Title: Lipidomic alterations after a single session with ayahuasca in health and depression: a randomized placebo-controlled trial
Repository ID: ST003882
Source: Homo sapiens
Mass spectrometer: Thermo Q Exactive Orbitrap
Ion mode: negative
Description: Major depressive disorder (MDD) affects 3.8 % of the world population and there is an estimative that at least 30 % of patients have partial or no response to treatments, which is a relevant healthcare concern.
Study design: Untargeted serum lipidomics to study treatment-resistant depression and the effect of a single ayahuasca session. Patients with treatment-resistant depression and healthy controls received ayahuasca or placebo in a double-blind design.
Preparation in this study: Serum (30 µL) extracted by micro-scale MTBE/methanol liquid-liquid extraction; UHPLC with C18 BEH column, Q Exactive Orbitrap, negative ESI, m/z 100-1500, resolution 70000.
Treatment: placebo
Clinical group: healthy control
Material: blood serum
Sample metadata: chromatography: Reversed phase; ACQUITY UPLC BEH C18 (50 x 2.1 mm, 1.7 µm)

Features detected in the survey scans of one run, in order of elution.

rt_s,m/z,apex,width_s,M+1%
264,433.208,7.2e4,5,-
265,452.278,2.2e5,6,-
265,331.176,8.7e4,29,-
265,131.061,7.1e4,16,-
265,473.276,7.1e4,7,-
265,490.249,6.9e4,10,-
266,229.045,7.7e4,46,-
266,169.123,7.5e4,33,-
267,141.061,1.4e5,28,-
267,125.900,9.6e4,7,-
267,156.951,8.1e4,30,-
267,123.056,7.3e4,10,-
267,452.073,7.9e4,5,-
268,230.934,7.7e4,23,-
268,235.921,7.2e4,16,-
270,435.861,9.4e4,96,-
270,334.993,8.1e4,20,-
270,217.020,7.4e4,5,-
270,283.192,7.0e4,17,-
271,318.037,1.0e5,45,-
271,396.146,9.0e4,37,-
271,547.863,8.1e4,18,-
273,389.182,1.1e5,14,-
273,225.149,7.5e4,39,-
273,146.919,6.9e4,7,-
273,146.960,1.6e5,20,-
273,241.181,1.0e5,64,-
273,141.026,7.5e4,22,-
274,459.260,8.5e4,4,-
274,259.155,8.3e4,22,-
274,614.984,8.3e4,12,-
275,194.928,8.1e4,5,-
275,300.262,7.5e4,6,-
275,184.098,7.2e4,7,-
275,270.252,1.8e5,12,-
275,818.587,8.1e4,16,-
275,520.281,6.9e4,12,-
276,140.972,1.3e5,14,-
276,376.891,7.6e4,9,-
276,490.250,7.2e4,11,-
276,367.885,7.2e4,9,-
276,431.228,7.1e4,16,-
278,125.900,1.1e5,11,-
278,149.009,7.2e4,23,-
278,229.108,7.5e4,22,-
279,146.961,1.6e5,11,-
279,413.291,8.8e4,7,-
279,217.108,7.8e4,24,-
280,478.294,8.6e4,6,-
280,387.202,7.0e4,18,-
280,169.123,7.0e4,4,-
281,327.254,8.6e4,6,-
281,225.113,7.3e4,5,-
281,357.192,7.1e4,21,-
281,375.275,1.1e5,5,-
281,378.985,7.4e4,18,-
282,564.344,1.3e5,6,-
283,259.119,9.5e4,34,-
283,257.103,9.2e4,72,-
283,169.017,8.4e4,3,-
283,194.940,7.9e4,34,-
283,172.106,7.5e4,11,-
285,307.264,3.7e5,5,18
285,406.936,9.1e4,3,-
285,345.155,7.7e4,10,-
286,216.916,1.1e5,17,-
286,255.124,9.2e4,34,-
286,547.312,8.5e4,10,-
286,215.165,7.9e4,13,-
286,314.873,7.3e4,7,-
286,165.019,8.1e4,5,-
286,602.346,7.5e4,4,-
288,147.013,8.7e4,174,-
288,844.606,8.7e4,11,-
288,128.005,7.2e4,5,-
288,171.066,7.1e4,31,-
289,141.011,2.9e5,23,-
289,483.263,9.5e4,24,-
289,285.207,8.5e4,42,-
289,145.087,8.1e4,16,-
289,227.129,7.7e4,17,-
289,146.960,1.6e5,23,-
289,117.056,1.1e5,7,-
289,401.218,8.7e4,51,-
289,141.026,8.1e4,10,-
290,197.963,2.0e5,66,-
290,183.033,7.1e4,25,-
291,146.918,7.9e4,77,-
291,206.981,7.2e4,7,-
291,816.576,2.7e5,43,58
291,526.314,1.4e5,9,-
291,141.063,1.3e5,10,-
291,183.005,7.7e4,47,-
292,271.119,1.0e5,139,-
292,406.936,8.8e4,37,-
292,616.325,7.9e4,10,-
292,378.985,7.7e4,36,-
292,375.166,7.6e4,21,-
292,333.155,7.5e4,6,-
292,376.944,7.1e4,10,-
